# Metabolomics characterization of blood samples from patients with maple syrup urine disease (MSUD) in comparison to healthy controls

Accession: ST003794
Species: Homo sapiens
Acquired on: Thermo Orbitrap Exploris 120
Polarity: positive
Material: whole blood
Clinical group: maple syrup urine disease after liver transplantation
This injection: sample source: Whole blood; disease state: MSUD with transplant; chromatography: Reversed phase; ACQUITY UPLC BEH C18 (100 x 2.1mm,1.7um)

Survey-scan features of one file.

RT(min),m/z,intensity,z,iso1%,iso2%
2.05,299.6331,5.9e5,2,28,-
2.06,278.6096,1.0e6,2,30,-
2.06,370.3315,7.9e5,1,20,-
2.06,414.2274,5.0e5,1,29,-
2.06,540.2490,2.5e5,-,-,-
2.06,413.2298,1.9e5,-,-,-
2.06,556.2125,1.9e5,-,-,-
2.06,138.9954,1.9e5,-,-,-
2.06,438.3214,1.8e5,-,-,-
2.06,299.1228,1.4e5,-,-,-
2.06,255.2318,1.3e5,-,-,-
2.06,801.5840,1.2e5,-,-,-
2.06,442.2589,1.3e6,1,32,17
2.06,566.3220,5.7e5,1,32,-
2.06,342.3002,3.4e5,1,30,-
2.06,435.1568,3.3e5,1,24,-
2.06,364.2846,2.9e5,-,-,-
2.06,436.3056,2.8e5,-,-,-
2.06,112.5198,2.4e5,-,-,-
2.06,197.1536,1.5e5,-,-,-
2.06,528.3087,7.7e5,1,31,-
2.06,524.2750,6.0e5,1,28,-
2.06,582.2960,3.7e5,1,33,-
2.06,141.9834,2.5e5,-,-,-
2.06,419.2494,2.0e5,-,-,-
2.06,570.3559,1.9e5,1,49,-
2.06,114.0664,1.3e5,-,-,-
2.07,287.6331,1.5e6,-,-,-
2.07,139.9880,5.7e5,-,-,-
2.07,235.1693,3.5e5,-,-,-
2.07,574.2592,1.4e5,-,-,-
2.07,366.3002,1.3e5,-,-,-
2.07,558.2959,1.3e6,1,36,-
2.07,377.2677,1.2e5,-,-,-
2.08,309.2424,2.4e5,-,-,-
2.08,303.2318,1.5e5,-,-,-
2.08,266.6096,1.4e5,-,-,-
2.08,578.3933,1.3e5,-,-,-
2.09,478.2929,1.2e6,1,26,-
2.09,267.1720,9.6e5,1,15,-
2.09,288.1347,4.8e5,2,25,-
2.09,312.2298,2.9e5,-,-,-
2.09,219.1955,1.6e5,-,-,-
2.09,547.2997,1.4e5,-,-,-
2.09,384.2297,1.4e5,-,-,-
2.09,514.3952,1.2e5,-,-,-
2.09,470.3686,1.2e5,-,-,-
2.09,396.3472,2.7e5,1,27,-
2.09,365.1359,2.5e5,-,-,-
2.09,382.3163,2.3e5,-,-,-
2.09,381.1099,1.4e5,-,-,-
2.09,500.2752,1.3e5,-,-,-
2.09,426.3425,1.2e5,-,-,-
2.10,388.2117,2.0e5,-,-,-
2.10,382.3315,2.0e5,-,-,-
2.10,417.2609,1.3e5,-,-,-
2.10,294.2639,1.2e5,-,-,-
2.10,306.2639,1.3e6,1,20,-
2.10,139.1231,2.0e5,-,-,-
2.10,322.2952,1.4e5,-,-,-
2.11,334.2952,3.0e5,-,-,-
2.11,338.2901,1.4e5,-,-,-
2.11,289.2373,1.4e5,-,-,-
2.11,185.9889,1.3e5,-,-,-
2.11,155.9934,1.3e5,-,-,-
2.11,482.3242,8.0e5,1,28,-
2.11,368.2795,1.9e5,-,-,-
2.11,396.3108,3.8e5,1,26,-
2.11,373.2349,3.0e5,-,-,-
2.11,389.2088,2.2e5,-,-,-
2.11,440.3371,2.1e5,-,-,-
2.12,365.2088,3.4e5,1,22,-
2.12,90.0084,1.3e5,-,-,-
2.12,383.2040,1.2e5,-,-,-
2.12,836.6013,3.2e5,1,48,-
2.12,437.2066,2.7e5,-,-,-
2.12,820.5260,2.7e5,-,-,-
2.12,812.5422,1.9e5,-,-,-
2.13,444.3086,1.4e6,1,23,-
2.13,421.2327,4.2e5,1,25,-
2.13,282.2791,3.1e5,-,-,-
2.14,546.3557,9.5e5,1,33,-
2.14,279.1591,4.0e5,1,18,-
2.14,394.2038,1.6e5,-,-,-
2.14,406.2800,1.5e5,-,-,-
2.14,504.3083,1.5e5,1,46,-
2.15,149.0233,1.6e5,-,-,-
2.15,508.3399,1.9e5,-,-,-
2.16,83.0605,6.3e5,-,-,-
2.16,99.0556,3.6e5,-,-,-
2.16,128.1184,3.3e5,-,-,-
2.16,321.1665,2.8e5,1,19,-
2.16,87.0918,2.7e5,-,-,-
2.16,111.0919,2.0e5,-,-,-
2.16,616.4634,1.4e5,-,-,-
2.17,528.4109,2.4e5,1,29,-
2.17,572.4372,1.9e5,1,26,-
2.17,167.1543,5.5e5,-,-,-
2.17,440.3582,2.2e5,1,32,-
2.18,774.5653,5.7e5,1,55,-
2.18,396.3320,3.4e5,1,21,-
2.18,800.5808,2.1e5,-,-,-
2.18,484.3845,2.1e5,1,24,-
2.18,380.3370,2.1e5,-,-,-
2.18,401.2874,1.3e5,-,-,-
2.18,817.5787,1.3e5,-,-,-
2.18,756.5542,3.0e5,-,-,-
2.18,352.3057,2.7e5,1,20,-
2.18,308.2795,2.6e5,-,-,-
2.18,796.5475,1.8e5,-,-,-
2.18,291.2530,1.8e5,-,-,-
2.18,357.2612,1.2e5,-,-,-
2.19,448.2906,3.5e5,-,-,-
2.19,336.3109,3.4e5,1,23,-
2.19,313.2348,1.6e5,-,-,-
2.19,335.2792,1.2e5,-,-,-
2.19,384.3472,1.2e5,-,-,-
2.19,572.3715,1.2e5,-,-,-
2.22,610.3718,2.1e5,1,38,-
2.22,530.3478,2.7e5,1,38,-
2.23,530.3244,2.8e5,-,-,-
2.24,247.1666,5.0e5,-,-,-
2.24,550.6290,1.2e5,1,44,-
2.24,586.4528,1.6e5,1,43,-
2.24,546.4001,1.5e5,1,33,-
2.25,498.3460,1.4e6,-,-,-
2.25,772.5492,6.5e5,-,-,-
2.25,659.2877,3.5e5,1,41,-
2.25,458.3478,2.0e5,1,26,-
2.25,520.3280,1.8e5,-,-,-
2.25,675.2616,1.4e5,-,-,-
2.25,429.3728,1.2e5,1,34,-
2.25,130.1592,1.5e6,-,-,-
2.25,637.3057,5.9e5,1,42,8
2.25,695.3590,2.1e5,1,40,-
2.25,502.3740,1.9e5,1,32,-
2.25,710.3953,1.3e5,1,38,-
2.25,630.4790,1.2e5,1,39,-
2.25,101.0712,1.6e6,-,-,-
2.25,99.0555,7.9e5,-,-,-
2.25,83.0605,6.4e5,-,-,-
2.25,87.0918,2.8e5,-,-,-
2.25,123.0793,2.4e5,-,-,-
2.25,463.1305,1.6e5,-,-,-
2.25,414.3214,1.3e5,-,-,-
2.26,378.3214,7.6e5,1,19,-
2.26,406.3527,2.6e5,1,26,-
2.26,586.3093,1.9e5,-,-,-
2.26,548.3009,3.9e5,-,-,-
2.26,542.4266,2.3e5,-,-,-
2.26,498.4000,2.2e5,1,27,-
2.26,499.3482,1.9e5,-,-,-
2.26,589.3273,1.2e5,-,-,-
2.27,576.3323,1.3e6,1,40,7
2.27,175.0341,2.9e5,-,-,-
2.27,410.3476,2.3e5,1,26,-
2.27,531.2742,2.2e5,-,-,-
2.27,569.2302,1.9e5,1,44,-
2.27,305.2686,1.4e5,-,-,-
2.28,554.3930,2.3e5,-,-,-
2.28,327.2505,1.5e5,-,-,-
2.28,549.3045,1.3e5,-,-,-
2.28,366.3214,2.1e5,-,-,-
2.29,130.1592,1.7e6,-,-,-
2.29,101.0712,1.7e6,-,-,-
2.29,322.2952,1.8e5,-,-,-
2.29,454.3740,1.7e5,1,32,-
2.29,422.2900,1.4e5,-,-,-
2.29,452.3372,1.2e5,-,-,-
2.29,336.3261,4.6e5,-,-,-
2.29,544.3377,5.8e5,1,31,-
2.29,450.3215,4.2e5,-,-,-
2.30,594.3769,9.1e5,1,33,-
2.30,616.3590,1.8e5,1,33,-
2.31,560.3116,2.1e5,-,-,-
2.31,523.2997,1.5e5,2,48,-
2.31,109.5219,1.3e5,-,-,-
2.31,316.6596,1.9e5,2,33,-
2.32,195.9934,1.6e5,-,-,-
2.32,110.5219,5.7e5,-,-,-
2.32,139.9880,4.7e5,-,-,-
2.32,113.9639,4.3e5,-,-,-
2.32,535.2994,3.1e5,-,-,-
2.32,485.3558,2.0e5,2,56,-
2.32,143.9589,1.6e5,-,-,-
2.32,99.0139,1.6e5,-,-,-
2.32,453.2765,1.5e5,-,-,-
2.32,188.9785,1.5e5,-,-,-
2.32,119.0138,1.2e5,-,-,-
2.32,374.3030,1.2e5,-,-,-
2.33,101.0712,1.6e6,-,-,-
2.33,89.5069,1.3e6,-,-,-
2.33,141.9586,9.0e5,-,-,-
2.33,296.1464,4.8e5,2,30,-
2.33,415.3207,2.8e5,1,38,-
2.33,205.0171,2.1e5,-,-,-
2.33,652.4185,2.1e5,-,-,-
2.33,397.3788,1.5e5,1,33,-
2.33,507.3688,1.4e5,-,-,-
2.33,618.2472,1.4e5,-,-,-
